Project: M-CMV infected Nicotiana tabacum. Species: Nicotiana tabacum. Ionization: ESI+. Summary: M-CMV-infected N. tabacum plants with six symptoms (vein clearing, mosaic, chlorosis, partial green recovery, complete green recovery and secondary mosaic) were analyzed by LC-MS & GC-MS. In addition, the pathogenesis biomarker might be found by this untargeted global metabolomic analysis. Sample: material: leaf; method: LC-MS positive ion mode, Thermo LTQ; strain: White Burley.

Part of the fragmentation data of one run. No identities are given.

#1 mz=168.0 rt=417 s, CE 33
<mzs>149.9 151.0 149.2 120.9 140.0 83.8 122.0 139.0 134.8 123.0 85.0 132.0 125.1</mzs>
<intensities>100 60 46 43 28 27 26 17 12 10 6 4 4</intensities>

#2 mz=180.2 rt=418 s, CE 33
<mzs>134.0 163.0 133.0 135.1 161.9 132.0 161.0 150.9</mzs>
<intensities>100 84 80 26 15 9 9 5</intensities>

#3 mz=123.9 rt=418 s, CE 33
<mzs>107.0 123.9 67.9 106.1</mzs>
<intensities>100 91 7 6</intensities>

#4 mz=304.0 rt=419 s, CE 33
<mzs>287.0 286.3 199.1</mzs>
<intensities>100 21 21</intensities>

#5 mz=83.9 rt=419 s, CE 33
<mzs>83.9</mzs>
<intensities>100</intensities>

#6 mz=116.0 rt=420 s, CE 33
<mzs>83.9 115.9 96.9 86.9</mzs>
<intensities>100 74 11 5</intensities>

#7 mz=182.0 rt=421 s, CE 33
<mzs>134.1 133.0 135.1 164.0 163.1 136.0</mzs>
<intensities>100 49 38 12 6 6</intensities>

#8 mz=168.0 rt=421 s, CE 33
<mzs>149.9 151.0 121.0 148.9 140.0 122.1 83.9 138.9 123.1 85.0</mzs>
<intensities>100 47 37 26 23 20 18 10 5 4</intensities>

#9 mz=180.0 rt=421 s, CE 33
<mzs>163.1 133.0 134.1 135.0 132.1 162.0 160.9 150.9 152.1 146.9</mzs>
<intensities>100 75 67 20 19 19 14 7 4 4</intensities>

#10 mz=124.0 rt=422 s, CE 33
<mzs>106.9 124.0 67.9 106.0</mzs>
<intensities>100 84 7 4</intensities>

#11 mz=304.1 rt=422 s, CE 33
<mzs>287.0 286.4 199.2 285.5</mzs>
<intensities>100 30 21 6</intensities>

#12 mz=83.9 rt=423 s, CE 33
<mzs>83.8 55.1</mzs>
<intensities>100 1</intensities>

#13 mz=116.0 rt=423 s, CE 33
<mzs>83.8 115.8 97.0 86.9</mzs>
<intensities>100 75 11 5</intensities>

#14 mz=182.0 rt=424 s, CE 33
<mzs>134.1 133.1 135.0 163.9 163.0 136.0</mzs>
<intensities>100 53 40 18 7 6</intensities>

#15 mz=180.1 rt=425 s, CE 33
<mzs>163.0 134.0 133.0 135.1 161.9 132.0 160.9 151.1 180.1</mzs>
<intensities>100 99 89 27 19 14 11 6 4</intensities>

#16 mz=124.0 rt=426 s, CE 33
<mzs>106.8 123.9 67.8 106.0</mzs>
<intensities>100 82 7 7</intensities>

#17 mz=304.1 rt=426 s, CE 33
<mzs>286.9 199.2</mzs>
<intensities>100 18</intensities>

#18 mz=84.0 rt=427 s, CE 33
<mzs>83.8 81.9</mzs>
<intensities>100 1</intensities>

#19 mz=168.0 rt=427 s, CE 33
<mzs>150.0 151.0 121.0 149.0 121.9 140.0 83.8 139.0 84.9 123.0 132.0 131.0</mzs>
<intensities>100 61 41 39 26 25 21 15 5 5 4 4</intensities>

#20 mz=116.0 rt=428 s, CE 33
<mzs>83.8 115.9 96.9 86.9</mzs>
<intensities>100 79 15 5</intensities>

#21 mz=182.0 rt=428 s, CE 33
<mzs>134.0 132.9 135.0 163.9 163.0 136.0</mzs>
<intensities>100 48 41 17 6 6</intensities>

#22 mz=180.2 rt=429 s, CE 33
<mzs>133.9 133.0 163.1 135.1 162.1 132.0 161.1 151.1</mzs>
<intensities>100 86 69 25 24 11 10 5</intensities>

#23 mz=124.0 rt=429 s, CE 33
<mzs>106.8 123.9 67.9</mzs>
<intensities>100 83 8</intensities>

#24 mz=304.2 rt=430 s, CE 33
<mzs>287.1 286.4 199.1</mzs>
<intensities>100 66 27</intensities>

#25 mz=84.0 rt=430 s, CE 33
<mzs>84.0</mzs>
<intensities>100</intensities>

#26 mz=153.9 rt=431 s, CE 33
<mzs>135.9 135.1 107.0 137.0 124.9 153.9</mzs>
<intensities>100 19 5 5 5 4</intensities>

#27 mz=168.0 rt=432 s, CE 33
<mzs>150.0 151.1 120.9 149.0 140.0 121.9 83.7 139.0 123.1 84.9</mzs>
<intensities>100 72 46 34 32 27 19 13 7 6</intensities>

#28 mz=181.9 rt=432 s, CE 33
<mzs>134.0 133.0 135.0 164.0 163.3 136.0</mzs>
<intensities>100 55 41 16 12 5</intensities>

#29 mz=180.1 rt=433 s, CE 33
<mzs>163.0 133.1 134.0 135.1 162.0 132.1 161.0 151.0 152.0 180.2</mzs>
<intensities>100 91 87 25 22 15 13 6 4 4</intensities>

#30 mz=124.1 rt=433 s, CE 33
<mzs>107.1 123.9 67.9 106.1</mzs>
<intensities>100 89 8 7</intensities>

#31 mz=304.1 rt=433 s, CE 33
<mzs>287.0 199.1 285.7</mzs>
<intensities>100 17 7</intensities>

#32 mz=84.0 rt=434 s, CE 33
<mzs>83.9</mzs>
<intensities>100</intensities>

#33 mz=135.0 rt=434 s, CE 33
<mzs>135.0 89.0 117.9 117.0 107.0 115.9 107.9 88.0</mzs>
<intensities>100 39 9 9 5 4 3 2</intensities>

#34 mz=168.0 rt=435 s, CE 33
<mzs>150.0 151.1 120.9 148.9 122.0 140.1 84.0 138.9 122.9 84.9 131.0 136.0 132.0 167.9 129.9</mzs>
<intensities>100 77 60 46 33 30 24 18 9 5 5 4 4 4 4</intensities>

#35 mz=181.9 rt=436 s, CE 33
<mzs>134.0 133.0 134.9 164.0 163.2 135.9</mzs>
<intensities>100 48 41 18 8 5</intensities>

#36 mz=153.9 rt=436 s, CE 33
<mzs>135.8 135.2 124.9</mzs>
<intensities>100 19 6</intensities>

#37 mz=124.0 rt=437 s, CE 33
<mzs>107.1 123.9 106.4 68.0</mzs>
<intensities>100 100 19 9</intensities>

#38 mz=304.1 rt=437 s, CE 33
<mzs>286.9 199.2 286.0</mzs>
<intensities>100 15 13</intensities>

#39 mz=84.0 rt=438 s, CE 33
<mzs>83.9</mzs>
<intensities>100</intensities>

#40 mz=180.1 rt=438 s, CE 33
<mzs>134.1 133.0 163.0 135.1 161.9 160.9 132.0 151.0</mzs>
<intensities>100 86 83 29 19 13 13 5</intensities>

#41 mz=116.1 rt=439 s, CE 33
<mzs>83.8 116.0 96.9 86.8</mzs>
<intensities>100 81 14 5</intensities>

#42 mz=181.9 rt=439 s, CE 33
<mzs>134.1 133.1 135.1 164.1 163.2 136.1</mzs>
<intensities>100 52 38 19 10 6</intensities>

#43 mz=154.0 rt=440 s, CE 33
<mzs>135.9 135.0 125.0 107.0 153.9</mzs>
<intensities>100 12 5 4 4</intensities>

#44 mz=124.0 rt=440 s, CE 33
<mzs>106.9 123.9 67.9 105.9</mzs>
<intensities>100 65 5 5</intensities>

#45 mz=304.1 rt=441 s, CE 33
<mzs>286.8 199.1 286.2</mzs>
<intensities>100 19 16</intensities>

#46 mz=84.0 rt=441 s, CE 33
<mzs>83.9</mzs>
<intensities>100</intensities>

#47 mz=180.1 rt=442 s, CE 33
<mzs>134.0 163.1 133.1 135.1 162.0 132.1 161.0 151.0 123.1</mzs>
<intensities>100 98 94 24 21 16 12 5 4</intensities>

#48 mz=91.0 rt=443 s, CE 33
<mzs>90.9 72.8 61.9 75.0</mzs>
<intensities>100 14 2 1</intensities>

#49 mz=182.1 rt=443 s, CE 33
<mzs>134.1 133.1 135.0 163.9 163.1 136.0</mzs>
<intensities>100 48 39 19 6 6</intensities>

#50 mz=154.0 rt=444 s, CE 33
<mzs>135.9 135.2 124.9 107.0</mzs>
<intensities>100 27 5 4</intensities>

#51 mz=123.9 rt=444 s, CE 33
<mzs>106.9 123.9 67.9 94.9 78.8</mzs>
<intensities>100 79 7 6 4</intensities>

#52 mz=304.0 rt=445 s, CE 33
<mzs>286.8 199.1</mzs>
<intensities>100 17</intensities>

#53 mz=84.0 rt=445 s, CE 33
<mzs>83.8 82.9</mzs>
<intensities>100 2</intensities>

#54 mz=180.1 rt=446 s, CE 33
<mzs>163.0 134.0 133.0 161.9 135.1 131.9 160.9 151.0 122.9</mzs>
<intensities>100 90 85 25 23 15 11 7 5</intensities>

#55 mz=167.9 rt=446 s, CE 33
<mzs>149.9 121.0 151.0 149.0 122.1 140.0 83.9 139.1 123.1 130.0 131.0 132.0 85.0</mzs>
<intensities>100 94 68 63 47 28 19 17 7 5 5 5 5</intensities>

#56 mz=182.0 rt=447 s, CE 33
<mzs>134.0 133.0 135.0 163.9 163.3 136.0 165.0</mzs>
<intensities>100 50 40 17 8 6 4</intensities>

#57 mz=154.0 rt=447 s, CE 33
<mzs>135.8 135.0 107.0 125.0 136.9</mzs>
<intensities>100 17 6 5 4</intensities>

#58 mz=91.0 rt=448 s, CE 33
<mzs>90.9 72.9 62.0</mzs>
<intensities>100 15 1</intensities>

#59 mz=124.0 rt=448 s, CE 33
<mzs>124.0 106.9 106.2 68.0 95.0</mzs>
<intensities>100 92 13 8 4</intensities>

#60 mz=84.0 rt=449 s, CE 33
<mzs>83.9 83.1</mzs>
<intensities>100 3</intensities>

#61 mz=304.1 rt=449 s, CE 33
<mzs>286.8 199.0 285.6</mzs>
<intensities>100 22 5</intensities>

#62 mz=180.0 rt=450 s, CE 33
<mzs>163.0 133.0 134.0 134.9 162.0 131.8 161.0 151.0 122.9 180.0 152.1</mzs>
<intensities>100 88 88 24 20 16 16 9 6 5 4</intensities>
